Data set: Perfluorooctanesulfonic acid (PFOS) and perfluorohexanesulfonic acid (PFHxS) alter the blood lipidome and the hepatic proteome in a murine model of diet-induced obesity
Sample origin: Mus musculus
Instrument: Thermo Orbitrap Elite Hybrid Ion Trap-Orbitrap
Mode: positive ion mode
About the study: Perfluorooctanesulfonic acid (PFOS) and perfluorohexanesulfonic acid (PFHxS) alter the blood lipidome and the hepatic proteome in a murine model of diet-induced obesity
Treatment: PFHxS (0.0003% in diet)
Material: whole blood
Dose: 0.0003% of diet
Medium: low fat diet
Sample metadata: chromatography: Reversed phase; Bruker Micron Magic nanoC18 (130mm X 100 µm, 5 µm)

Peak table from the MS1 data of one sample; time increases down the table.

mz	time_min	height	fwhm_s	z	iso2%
534.295	24.16	6.0e3	16	2	-
540.330	24.16	2.0e3	16	-	-
869.495	24.16	1.2e3	37	1	-
523.304	24.19	1.4e4	16	2	-
531.817	24.19	8.9e3	16	2	-
542.808	24.19	2.1e3	17	2	-
580.309	24.19	1.1e3	22	-	-
545.286	24.21	2.7e3	19	2	-
542.277	24.21	2.1e3	17	2	-
540.832	24.24	1.6e3	17	-	-
571.796	24.24	1.2e3	18	-	-
535.298	24.24	8.8e2	22	-	-
521.118	24.24	8.3e2	27	-	-
582.786	24.24	7.5e2	30	-	-
1008.794	24.24	7.2e2	102	-	-
434.759	24.29	3.3e3	10	2	-
437.237	24.29	1.9e3	13	-	-
631.353	24.29	1.2e3	16	-	-
868.511	24.29	1.2e3	8	-	-
394.301	24.29	9.5e2	39	-	-
445.750	24.29	8.2e2	17	-	-
563.282	24.29	7.6e2	24	-	-
617.137	24.29	6.5e2	45	-	-
430.888	24.31	6.3e3	13	-	-
432.885	24.31	4.9e3	13	-	-
426.246	24.31	2.2e3	17	2	-
434.882	24.31	2.2e3	13	-	-
675.379	24.31	1.3e3	14	-	-
719.406	24.31	9.7e2	28	-	-
448.228	24.31	6.9e2	13	-	-
741.388	24.31	6.5e2	16	-	-
428.891	24.33	3.1e3	14	-	-
382.015	24.37	1.3e3	16	-	-
360.032	24.37	1.2e3	47	-	-
913.521	24.42	1.2e3	18	-	-
828.517	24.42	8.6e2	11	-	-
414.762	24.42	6.3e2	11	-	-
553.830	24.47	1.4e4	17	2	-
556.308	24.47	7.6e3	17	2	-
564.821	24.47	4.0e3	17	2	-
562.343	24.47	3.5e3	17	2	-
564.290	24.47	2.4e3	20	2	-
522.114	24.47	6.1e2	34	-	-
567.299	24.50	4.2e3	17	2	-
431.225	24.50	2.6e3	10	1	-
596.286	24.50	7.8e2	26	-	-
979.530	24.50	6.9e2	25	-	-
585.797	24.52	8.6e2	35	-	-
1037.270	24.52	7.5e2	8	1	-
677.897	24.52	6.7e2	18	-	-
464.150	24.52	6.1e2	68	-	-
428.891	24.54	4.7e3	18	-	-
452.870	24.54	3.2e3	6	-	-
593.809	24.54	1.4e3	26	-	-
604.800	24.54	1.0e3	29	-	-
392.288	24.54	6.6e2	22	-	-
430.888	24.57	9.5e3	7	1	83
434.882	24.57	3.0e3	6	-	-
454.867	24.57	2.7e3	6	-	-
450.873	24.57	1.6e3	14	-	-
436.880	24.57	1.1e3	18	-	-
373.105	24.57	7.7e2	32	-	-
703.808	24.57	6.9e2	49	-	-
594.310	24.61	7.7e2	33	-	-
573.850	24.61	6.2e2	33	-	-
456.772	24.64	2.0e3	12	2	-
585.295	24.64	1.2e3	46	-	-
602.322	24.64	1.2e3	23	-	-
384.236	24.64	8.2e2	24	-	-
448.259	24.67	1.8e3	13	-	-
601.337	24.67	1.5e3	10	-	-
679.512	24.67	8.8e2	9	-	-
459.250	24.67	8.3e2	12	-	-
362.254	24.67	7.2e2	11	-	-
957.548	24.73	1.3e3	57	-	-
578.321	24.76	1.1e4	16	2	-
586.834	24.76	5.4e3	16	2	-
589.312	24.76	4.1e3	16	2	-
1001.574	24.76	9.7e2	45	1	-
575.843	24.79	1.8e4	16	2	-
586.303	24.79	3.1e3	15	2	-
413.077	24.79	1.4e3	41	-	-
618.299	24.79	7.6e2	25	-	-
584.356	24.81	4.4e3	16	2	-
607.309	24.81	2.0e3	31	2	-
615.822	24.81	1.6e3	25	1	-
721.351	24.81	7.6e2	20	3	-
521.118	24.81	7.1e2	38	-	-
626.813	24.86	1.4e3	25	2	-
624.335	24.86	9.7e2	25	2	-
594.289	24.86	6.2e2	16	-	-
616.323	24.91	1.1e3	31	-	-
590.315	24.91	8.2e2	17	-	-
635.326	24.91	6.1e2	19	-	-
430.888	24.96	6.7e3	32	-	-
434.882	24.96	2.5e3	19	-	-
454.867	24.96	1.5e3	9	-	-
527.069	24.96	9.0e2	28	-	-
478.785	25.00	1.6e3	10	2	-
470.272	25.00	1.2e3	13	2	-
